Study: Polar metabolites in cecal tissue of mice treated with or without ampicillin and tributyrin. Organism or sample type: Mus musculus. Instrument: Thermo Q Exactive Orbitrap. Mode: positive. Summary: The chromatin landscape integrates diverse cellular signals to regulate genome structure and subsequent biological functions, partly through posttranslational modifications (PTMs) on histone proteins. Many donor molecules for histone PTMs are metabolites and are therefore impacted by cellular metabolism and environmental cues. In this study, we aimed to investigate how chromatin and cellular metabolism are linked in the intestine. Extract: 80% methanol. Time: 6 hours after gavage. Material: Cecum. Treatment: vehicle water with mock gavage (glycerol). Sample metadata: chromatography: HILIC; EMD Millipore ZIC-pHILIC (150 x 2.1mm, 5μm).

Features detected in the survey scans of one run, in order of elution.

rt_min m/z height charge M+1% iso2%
7.20 133.049 3.8e4 - - -
7.20 692.342 2.4e5 1 37 -
7.20 542.190 1.0e5 - - -
7.20 561.325 6.2e4 - - -
7.20 548.819 6.1e4 2 59 -
7.20 748.210 5.6e4 - - -
7.23 90.091 4.9e5 - - -
7.23 272.096 2.9e5 2 29 -
7.23 72.981 2.8e5 - - -
7.23 271.598 1.4e5 - - -
7.23 57.034 8.6e4 - - -
7.23 293.104 8.4e4 - - -
7.23 57.033 6.6e4 - - -
7.23 268.245 6.1e4 - - -
7.23 119.035 4.4e4 - - -
7.23 214.180 4.1e4 - - -
7.23 461.181 5.1e5 1 18 4
7.26 357.170 3.0e5 - - -
7.26 115.069 2.7e5 - - -
7.26 100.039 1.6e5 - - -
7.26 209.102 1.5e5 - - -
7.26 61.029 8.0e4 - - -
7.26 134.060 7.1e4 - - -
7.26 115.123 7.0e4 - - -
7.26 180.102 6.6e4 - - -
7.26 166.098 5.3e4 - - -
7.26 139.087 5.0e4 - - -
7.26 55.054 4.7e4 - - -
7.26 73.027 4.1e4 - - -
7.26 185.128 3.7e4 - - -
7.27 543.186 4.1e5 1 23 -
7.27 764.295 1.9e5 1 45 12
7.27 582.330 5.8e4 2 53 -
7.27 763.298 4.9e4 - - -
7.27 569.825 4.2e4 - - -
7.27 561.827 3.7e4 - - -
7.29 114.091 2.7e5 1 9 -
7.29 112.050 1.2e5 - - -
7.29 226.128 4.6e4 - - -
7.29 109.076 4.2e4 - - -
